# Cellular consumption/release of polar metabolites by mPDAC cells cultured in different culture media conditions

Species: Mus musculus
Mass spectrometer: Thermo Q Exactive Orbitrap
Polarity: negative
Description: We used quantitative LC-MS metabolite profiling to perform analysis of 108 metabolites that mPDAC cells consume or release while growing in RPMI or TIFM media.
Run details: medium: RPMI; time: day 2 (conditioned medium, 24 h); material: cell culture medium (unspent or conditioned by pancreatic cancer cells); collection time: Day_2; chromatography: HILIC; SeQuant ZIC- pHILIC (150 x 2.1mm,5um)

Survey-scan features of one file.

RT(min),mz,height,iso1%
7.74,138.989,8.3e4,-
7.74,249.105,4.3e4,-
7.74,208.061,3.5e4,-
7.74,368.017,3.4e4,-
7.74,314.933,1.9e4,-
7.76,313.933,1.1e5,-
7.76,94.984,6.2e4,-
7.76,258.923,6.1e4,-
7.76,458.063,3.9e4,-
7.76,194.941,3.3e4,-
7.76,298.093,3.3e4,-
7.76,339.107,2.0e4,-
7.78,208.936,2.0e5,-
7.78,186.079,6.4e4,-
7.78,134.974,3.1e4,-
7.78,638.007,3.0e4,-
7.78,91.031,2.6e4,-
7.78,288.911,2.6e4,-
7.78,380.086,2.5e4,-
7.78,253.886,2.1e4,-
7.78,211.099,2.0e4,-
7.80,252.886,1.4e5,-
7.80,311.904,5.1e4,-
7.80,528.055,4.7e4,-
7.80,159.504,3.9e4,-
7.80,156.044,3.3e4,-
7.80,337.901,2.5e4,-
7.80,499.153,2.5e4,-
7.80,259.923,2.0e4,-
7.82,310.905,2.3e5,-
7.82,254.884,1.4e5,-
7.82,277.966,6.3e4,-
7.82,414.879,4.1e4,-
7.82,172.953,2.1e4,-
7.82,127.898,1.9e4,-
7.84,233.926,9.7e4,15
7.84,174.963,6.3e4,-
7.84,234.923,5.4e4,-
7.84,290.896,4.3e4,-
7.84,312.902,3.3e4,-
7.84,156.945,3.3e4,-
7.84,406.906,3.0e4,-
7.86,292.894,7.6e4,-
7.86,370.872,4.3e4,-
7.86,335.905,4.0e4,-
7.86,184.970,4.0e4,-
7.86,362.061,3.9e4,-
7.86,209.936,3.1e4,-
7.86,233.976,2.7e4,-
7.86,347.025,2.6e4,-
7.86,200.097,2.5e4,-
7.86,187.063,2.4e4,-
7.86,289.108,2.1e4,-
7.86,423.945,2.0e4,-
7.86,257.927,2.0e4,-
7.88,411.093,1.1e5,22
7.88,210.933,8.9e4,-
7.88,155.948,3.3e4,-
7.88,334.977,2.2e4,-
7.88,489.070,2.1e4,-
7.88,157.125,2.0e4,-
7.90,174.956,2.4e5,-
7.90,236.955,6.5e4,-
7.90,228.934,5.5e4,-
7.90,286.914,5.5e4,-
7.90,162.962,4.4e4,-
7.90,358.883,3.3e4,-
7.90,80.966,3.3e4,-
7.90,343.066,2.2e4,-
7.92,198.956,1.5e5,-
7.92,188.941,9.5e4,-
7.92,166.959,6.1e4,-
7.92,120.050,4.8e4,-
7.92,237.952,4.0e4,-
7.92,191.021,3.8e4,-
7.92,320.898,3.6e4,-
7.92,137.992,3.2e4,-
7.92,220.938,3.0e4,-
7.92,164.985,2.9e4,-
7.92,204.915,2.2e4,-
7.92,199.956,2.1e4,-
7.92,104.004,1.9e4,-
7.94,355.069,6.9e4,-
7.94,293.041,5.2e4,-
7.94,140.920,2.7e4,-
7.94,366.002,2.1e4,-
7.96,187.099,2.0e5,8
7.96,288.024,1.5e5,-
7.96,156.007,2.6e4,-
7.96,210.046,2.4e4,-
7.98,180.099,2.7e4,-
8.00,340.029,5.4e4,-
8.02,416.010,1.3e5,16
8.02,301.128,9.8e4,-
8.02,117.930,7.8e4,-
8.02,276.014,5.8e4,-
8.02,152.004,4.9e4,-
8.02,338.189,3.0e4,-
8.02,201.079,2.3e4,-
8.04,495.118,4.4e4,-
8.04,244.966,3.7e4,-
8.04,415.014,2.7e4,-
8.06,285.123,2.0e5,-
8.06,164.075,1.7e5,-
8.06,74.024,1.0e5,-
8.06,118.070,9.2e4,-
8.06,290.140,6.4e4,-
8.06,120.068,5.7e4,-
8.06,323.050,5.3e4,-
8.06,133.993,4.7e4,-
8.06,433.198,4.0e4,-
8.06,106.004,2.2e4,-
8.08,276.160,1.2e5,-
8.08,80.289,1.2e5,-
8.08,101.025,6.4e4,-
8.08,154.089,5.5e4,-
8.08,321.104,5.3e4,-
8.08,282.002,5.2e4,-
8.08,123.048,5.0e4,-
8.08,227.131,4.3e4,-
8.08,74.217,4.0e4,-
8.08,94.990,3.4e4,-
8.10,136.053,1.2e5,-
8.10,138.972,6.5e4,-
8.10,138.020,5.4e4,-
8.10,304.018,4.4e4,-
8.10,188.444,3.9e4,-
8.10,139.977,2.8e4,-
8.12,147.031,7.9e4,-
8.12,335.007,6.9e4,-
8.12,77.015,5.3e4,-
8.12,94.985,5.0e4,-
8.12,137.950,4.1e4,-
8.14,156.058,1.8e5,-
8.14,156.092,1.3e5,-
8.14,157.082,1.1e5,-
8.14,484.230,9.3e4,-
8.14,137.988,7.3e4,-
8.14,261.086,7.2e4,-
8.14,262.051,6.6e4,-
8.14,753.659,6.1e4,-
8.14,284.026,5.9e4,-
8.14,115.004,5.5e4,-
8.14,242.105,5.4e4,-
8.14,162.539,5.1e4,-
8.14,144.137,4.8e4,-
8.14,98.792,4.7e4,-
8.14,287.176,4.1e4,-
8.14,193.050,4.1e4,-
8.14,96.133,3.8e4,-
8.14,90.030,3.8e4,-
8.14,76.040,3.7e4,-
8.14,79.106,3.5e4,-
8.14,93.443,3.1e4,-
8.14,73.909,2.6e4,-
8.16,118.042,2.3e5,-
8.16,159.504,1.7e5,-
8.16,638.004,1.2e5,-
8.16,865.185,9.6e4,-
8.16,312.163,9.5e4,-
8.16,91.950,8.6e4,-
8.16,294.403,8.5e4,-
8.16,350.362,8.5e4,-
8.16,159.446,8.2e4,-
8.16,218.072,8.1e4,-
8.16,115.986,8.1e4,-
8.16,159.562,8.0e4,-
8.16,335.149,7.6e4,-
8.16,753.670,7.3e4,-
8.16,260.794,7.2e4,-
8.16,216.295,7.0e4,-
8.16,311.171,6.8e4,-
8.16,586.765,6.7e4,-
8.16,92.470,6.5e4,-
8.16,98.822,6.5e4,-
8.16,232.614,6.1e4,-
8.16,167.034,6.1e4,-
8.16,168.752,5.7e4,-
8.16,188.418,5.6e4,-
8.16,74.220,5.4e4,-
8.16,301.905,5.4e4,-
8.16,124.002,4.9e4,-
8.16,85.182,4.8e4,-
8.16,130.846,4.8e4,-
8.16,97.521,4.6e4,-
8.16,75.477,4.5e4,-
8.16,80.040,4.5e4,-
8.16,221.008,4.3e4,-
8.16,93.007,4.3e4,-
8.16,80.141,4.2e4,-
8.16,71.795,4.0e4,-
8.16,115.603,3.9e4,-
8.16,88.799,3.8e4,-
8.16,91.041,3.8e4,-
8.16,73.602,3.2e4,-
8.18,80.289,2.1e5,-
8.18,157.086,1.7e5,-
8.18,154.063,1.7e5,-
8.18,359.137,1.5e5,-
8.18,417.141,1.3e5,-
8.18,132.031,1.1e5,-
8.18,242.043,9.9e4,-
8.18,154.073,9.5e4,-
8.18,662.405,8.1e4,-
8.18,189.079,7.8e4,-
8.18,163.114,7.6e4,-
8.18,241.097,7.4e4,-
8.18,158.589,6.7e4,-
8.18,222.052,6.6e4,-
8.18,423.944,6.2e4,-
8.18,197.526,6.2e4,-
8.18,436.950,6.1e4,-
8.18,184.704,5.6e4,-
8.18,294.399,5.4e4,-
8.18,105.003,5.2e4,-
8.18,329.089,5.0e4,-
8.18,152.924,4.7e4,-
8.18,237.872,4.7e4,-
8.18,146.692,4.6e4,-
8.18,107.594,4.5e4,-
8.18,85.250,4.4e4,-
8.18,82.636,4.2e4,-
8.18,97.989,4.2e4,-
8.18,173.091,4.2e4,-
8.18,117.436,4.0e4,-
8.18,201.637,4.0e4,-
8.18,312.352,4.0e4,-
8.18,121.884,3.9e4,-
8.18,125.902,3.7e4,-
8.18,94.774,3.7e4,-
8.18,143.302,3.7e4,-
8.18,74.200,3.6e4,-
8.20,477.242,1.6e5,-
8.20,240.062,1.5e5,-
8.20,123.049,1.4e5,-
8.20,261.053,1.3e5,30
8.20,424.130,1.2e5,-
8.20,343.134,9.9e4,-
8.20,184.063,9.7e4,-
8.20,523.374,8.9e4,-
8.20,140.073,8.1e4,-
8.20,423.931,7.2e4,-
8.20,159.564,6.8e4,-
8.20,74.225,5.9e4,-
8.20,271.338,5.6e4,-
8.20,271.321,5.2e4,-
8.20,566.582,5.0e4,-
8.20,99.418,5.0e4,-
8.20,506.354,4.8e4,-
8.20,128.692,4.8e4,-
8.20,227.528,4.7e4,-
8.20,119.313,4.7e4,-
8.20,165.602,4.6e4,-
8.20,86.409,4.5e4,-
8.20,74.843,4.4e4,-
8.20,102.876,4.3e4,-
8.20,98.827,4.1e4,-
8.20,135.320,3.8e4,-
8.20,234.057,3.7e4,-
8.20,86.021,3.7e4,-
8.20,81.197,3.4e4,-
8.20,72.391,3.4e4,-
8.20,116.026,3.3e4,-
8.20,74.207,3.1e4,-
8.20,78.766,3.0e4,-
8.22,156.065,2.1e5,-
8.22,236.006,2.0e5,-
8.22,156.106,2.0e5,-
8.22,156.055,1.7e5,-
8.22,156.102,1.5e5,-
8.22,156.100,1.5e5,-
8.22,188.094,1.4e5,29
8.22,638.017,1.2e5,-
8.22,191.053,1.2e5,-
8.22,89.044,9.0e4,-
8.22,259.050,8.6e4,-
8.22,381.119,8.6e4,-
8.22,464.229,8.4e4,-
8.22,202.050,7.8e4,-
8.22,553.754,7.6e4,-
8.22,340.994,7.5e4,-
8.22,293.178,6.9e4,-
8.22,250.851,6.5e4,-
8.22,189.098,6.1e4,-
8.22,74.223,6.0e4,-
8.22,115.990,5.9e4,-
8.22,256.742,5.9e4,-
8.22,108.137,5.8e4,-
8.22,245.159,5.5e4,-
8.22,85.204,5.5e4,-
8.22,98.796,5.5e4,-
8.22,383.126,5.3e4,-
8.22,104.414,5.1e4,-
8.22,137.997,5.0e4,-
8.22,463.111,5.0e4,-
8.22,215.094,4.9e4,-
8.22,85.209,4.9e4,-
8.22,136.087,4.8e4,-
8.22,115.953,4.5e4,-
8.22,85.188,4.5e4,-
8.22,113.226,4.5e4,-
8.22,109.795,4.4e4,-
8.22,149.317,4.4e4,-
8.22,89.206,4.2e4,-
8.22,105.986,3.6e4,-
8.24,218.054,1.8e5,-
8.24,198.036,1.6e5,-
8.24,159.507,1.5e5,-
8.24,269.096,9.8e4,-
8.24,282.036,9.7e4,-
8.24,238.130,7.9e4,-
8.24,398.133,7.0e4,-
8.24,469.735,5.8e4,-
8.24,133.056,5.5e4,-
8.24,118.993,5.2e4,-
8.24,108.030,5.1e4,-
8.24,384.519,5.0e4,-
8.24,90.031,4.1e4,-
8.24,114.935,3.9e4,-
8.24,312.356,3.9e4,-
8.24,115.969,2.9e4,-
8.26,156.088,1.8e5,-
8.26,273.103,1.3e5,-
8.26,662.393,5.6e4,-
8.26,119.036,5.0e4,-
8.26,98.820,4.8e4,-
8.26,128.693,4.0e4,-
8.26,109.239,3.9e4,-
8.26,115.944,3.9e4,-
8.26,205.875,3.6e4,-
8.26,87.592,3.2e4,-
8.28,105.020,1.5e5,-
8.28,102.057,1.0e5,-
8.30,503.104,1.1e5,-
8.30,156.062,9.8e4,-
8.30,85.013,8.6e4,-
8.30,135.046,7.2e4,-
8.30,187.063,5.1e4,-
8.30,258.003,4.2e4,-
8.30,304.018,3.2e4,-
8.30,262.107,3.1e4,-
8.32,301.128,6.8e4,-
8.32,225.073,5.3e4,-
8.32,359.980,4.8e4,-
8.32,181.102,3.2e4,-
8.32,111.021,2.8e4,-
8.32,164.037,2.4e4,-
8.34,132.924,1.3e5,-
8.34,173.058,1.0e5,-
8.34,423.998,4.4e4,-
8.34,123.990,4.1e4,-
8.34,143.109,3.6e4,-
8.34,244.966,3.6e4,-
8.34,133.993,3.5e4,-
8.34,308.015,2.9e4,-
8.34,395.216,2.8e4,-
8.34,388.001,1.9e4,-
8.36,163.987,9.4e4,-
8.36,242.105,6.6e4,-
8.36,177.042,4.0e4,-
8.36,553.778,2.9e4,-
8.36,201.079,2.1e4,-
8.37,416.010,2.1e5,21
8.37,354.035,1.5e5,-
8.37,276.014,1.3e5,-
8.37,415.014,5.5e4,-
8.37,294.024,5.4e4,-
8.37,335.003,2.6e4,-
8.37,401.046,2.2e4,-
8.40,90.972,3.8e4,-
8.40,94.968,2.1e4,-
8.42,115.004,4.0e4,-
8.42,94.991,2.9e4,-
8.44,94.978,9.8e4,-
8.44,493.988,5.6e4,-
8.44,343.066,2.1e4,-
8.46,325.187,1.1e5,-
8.46,192.913,7.4e4,-
8.46,511.998,5.4e4,-
8.46,137.942,4.3e4,-
8.46,274.883,2.9e4,-
8.46,339.203,2.6e4,-
8.46,175.956,2.2e4,-
8.48,135.946,9.8e4,-
8.48,350.863,6.1e4,30
8.48,172.951,4.2e4,-
8.48,349.727,2.0e4,-
8.48,133.925,2.0e4,-
8.48,523.369,2.0e4,-
8.50,195.907,2.0e5,-
8.50,311.904,6.4e4,-
8.50,273.885,6.1e4,-
8.50,302.003,5.3e4,-
8.50,159.068,4.1e4,-
8.50,172.966,3.4e4,-
8.50,362.061,3.0e4,-
8.50,412.095,2.6e4,-
8.52,166.959,6.9e4,-
8.52,155.948,4.4e4,-
8.52,94.973,3.7e4,-
